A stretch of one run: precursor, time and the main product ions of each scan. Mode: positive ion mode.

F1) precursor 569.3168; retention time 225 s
ABUNDANT, > 33 %	199.1206, 261.1599, 410.0653, 438.8103, 480.2079, 507.4947, 519.5014, 526.5070, 527.0082, 553.8053

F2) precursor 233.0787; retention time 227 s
ABUNDANT, > 33 %	109.0162, 114.9490, 120.0388, 120.9908, 135.0530, 140.9972, 156.9731, 174.9786, 214.9141, 216.9393

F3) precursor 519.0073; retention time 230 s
ABUNDANT, > 33 %	45.9490, 146.0918, 333.3988, 415.2696, 424.4841, 442.4775, 451.4949, 478.5011, 507.5120, 507.5212

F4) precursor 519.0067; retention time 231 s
ABUNDANT, > 33 %	218.1163, 395.4862, 406.9859, 424.4808, 448.3361, 451.4941, 453.4845, 460.4958, 463.2701, 507.5014

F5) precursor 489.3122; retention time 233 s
ABUNDANT, > 33 %	133.0807, 232.1287, 266.1626, 331.1689, 362.1724, 368.8802, 418.2619, 442.8946, 446.8632, 449.1113

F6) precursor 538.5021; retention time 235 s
ABUNDANT, > 33 %	442.4767, 442.9789, 464.8728, 498.4920, 507.4974, 516.4995
LESS ABUNDANT, 8–33 %	254.1336, 395.4700, 470.0033, 497.8055

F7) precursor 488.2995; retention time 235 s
ABUNDANT, > 33 %	152.1148, 293.9952, 306.0944, 313.2062, 314.2102, 320.9945, 330.3807, 342.9121, 354.8781, 470.2852

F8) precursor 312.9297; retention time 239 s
ABUNDANT, > 33 %	101.0576, 134.0333, 165.0896, 175.1514, 255.1554, 276.9062, 294.9185, 296.1543, 296.9134, 312.9326

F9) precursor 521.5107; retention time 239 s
ABUNDANT, > 33 %	158.9657, 163.0719, 424.4776, 424.9725, 428.9550, 442.4853, 451.4851, 498.4924, 507.4940
LESS ABUNDANT, 8–33 %	346.9200

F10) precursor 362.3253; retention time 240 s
ABUNDANT, > 33 %	132.0216, 149.0177, 161.9006, 220.9162, 231.9261, 238.2601, 254.9142, 256.2626, 300.2855, 329.8857

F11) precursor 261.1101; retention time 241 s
ABUNDANT, > 33 %	98.9910, 105.0309, 136.9505, 136.9831, 144.9835, 200.9171, 230.9247, 234.9568, 236.9484, 252.9556

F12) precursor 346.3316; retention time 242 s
ABUNDANT, > 33 %	102.0921, 129.0696, 147.0070, 150.1099, 217.0576, 233.9481, 239.0867, 256.9125, 284.2888, 312.9353

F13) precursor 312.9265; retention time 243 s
ABUNDANT, > 33 %	99.9968, 134.0357, 165.0923, 198.9863, 222.0795, 241.1053, 253.9149, 253.9403, 276.9112, 294.9185

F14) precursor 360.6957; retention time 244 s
ABUNDANT, > 33 %	136.0790, 159.0896, 185.0182, 191.0840, 206.9625, 262.9311, 292.9083, 300.2959, 347.9691, 358.2620

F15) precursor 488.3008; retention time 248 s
ABUNDANT, > 33 %	470.2876, 488.2942
LESS ABUNDANT, 8–33 %	184.0725, 261.8001, 308.0320, 360.8604, 365.3858, 384.9744, 414.2706, 454.8539

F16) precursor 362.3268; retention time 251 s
ABUNDANT, > 33 %	183.0998, 196.9629, 230.9306, 244.9501, 256.2612, 286.2004, 294.0464, 300.2873, 317.8876, 362.3286

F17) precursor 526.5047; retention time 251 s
ABUNDANT, > 33 %	380.9734, 388.8989, 395.9477, 413.2610, 437.1974, 438.2113
LESS ABUNDANT, 8–33 %	147.0986, 174.8726, 341.2971, 359.2416

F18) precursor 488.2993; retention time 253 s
ABUNDANT, > 33 %	413.2578, 413.2869, 488.2928
LESS ABUNDANT, 8–33 %	204.9730, 214.0032, 288.9256, 309.9131, 317.9159, 318.1536, 470.3101

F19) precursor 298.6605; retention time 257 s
ABUNDANT, > 33 %	146.0872, 149.1368, 160.9605, 210.9735, 232.9268, 244.1290, 257.1548, 257.2433, 270.9283, 289.9240

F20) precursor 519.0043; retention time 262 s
ABUNDANT, > 33 %	124.0799, 310.8981, 395.4811, 447.1082, 451.4897, 480.4727, 489.4805, 498.4842, 507.4969, 516.4985

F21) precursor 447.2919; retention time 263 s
ABUNDANT, > 33 %	447.2900
LESS ABUNDANT, 8–33 %	135.1156, 145.1009, 146.0945, 214.0005, 218.9254, 248.9510, 290.8901, 320.9200, 430.9927

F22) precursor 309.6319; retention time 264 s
ABUNDANT, > 33 %	46.0097, 122.0192, 129.0562, 134.0389, 149.0130, 221.9522, 244.9845, 276.9112, 280.1294, 288.9209

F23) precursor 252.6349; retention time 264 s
ABUNDANT, > 33 %	234.9503, 238.9208
LESS ABUNDANT, 8–33 %	102.9238, 107.0854, 169.9292, 173.1307, 177.0944, 196.1237, 219.9360, 235.9547

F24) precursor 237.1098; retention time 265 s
ABUNDANT, > 33 %	105.0339, 130.9975, 135.0347, 139.0286, 141.0484, 152.9501, 153.0952, 168.9273, 188.9760, 234.9465

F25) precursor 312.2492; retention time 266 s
ABUNDANT, > 33 %	91.0609, 98.9772, 193.1048, 210.0242, 213.0762, 217.9494, 259.9854, 276.1224, 286.9245, 294.9152

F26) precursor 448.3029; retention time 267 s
ABUNDANT, > 33 %	137.0925, 146.0944, 227.1440, 250.1479, 270.9315, 304.1904, 323.2471, 338.8799, 338.9495, 364.8503

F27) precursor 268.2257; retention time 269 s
ABUNDANT, > 33 %	239.1269, 254.1500
LESS ABUNDANT, 8–33 %	131.0008, 138.9193, 149.9341, 211.1029, 238.1305, 240.1337, 241.1374, 255.1527

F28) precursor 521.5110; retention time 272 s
ABUNDANT, > 33 %	246.0868, 394.8903, 429.1636, 442.4793, 442.9972, 449.3676, 451.4790, 480.4742, 498.4833, 508.5248

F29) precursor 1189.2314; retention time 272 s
ABUNDANT, > 33 %	268.2243, 269.2199
LESS ABUNDANT, 8–33 %	207.9474, 242.8463, 271.1139, 414.8795, 892.4016, 943.9991, 962.8655, 1071.2429

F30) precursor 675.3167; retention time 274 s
ABUNDANT, > 33 %	437.1962, 438.1981, 440.2193, 442.3794, 444.0292, 601.0345
LESS ABUNDANT, 8–33 %	237.1218, 271.2025, 352.2630, 576.7338

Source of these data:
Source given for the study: Bryozoan and Tunicates
MS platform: maXis
Study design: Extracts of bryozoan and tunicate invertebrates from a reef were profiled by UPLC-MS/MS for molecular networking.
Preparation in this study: Invertebrate extracts analysed by UPLC-MS/MS on a maXis instrument.
Sample: method: UPLC-MS/MS, maXis; material: invertebrate extract (bryozoan or tunicate)
Data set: Moorea Reef Invertebrate Interactions UPLC MS/MS
Tags: SILAC, Yeast
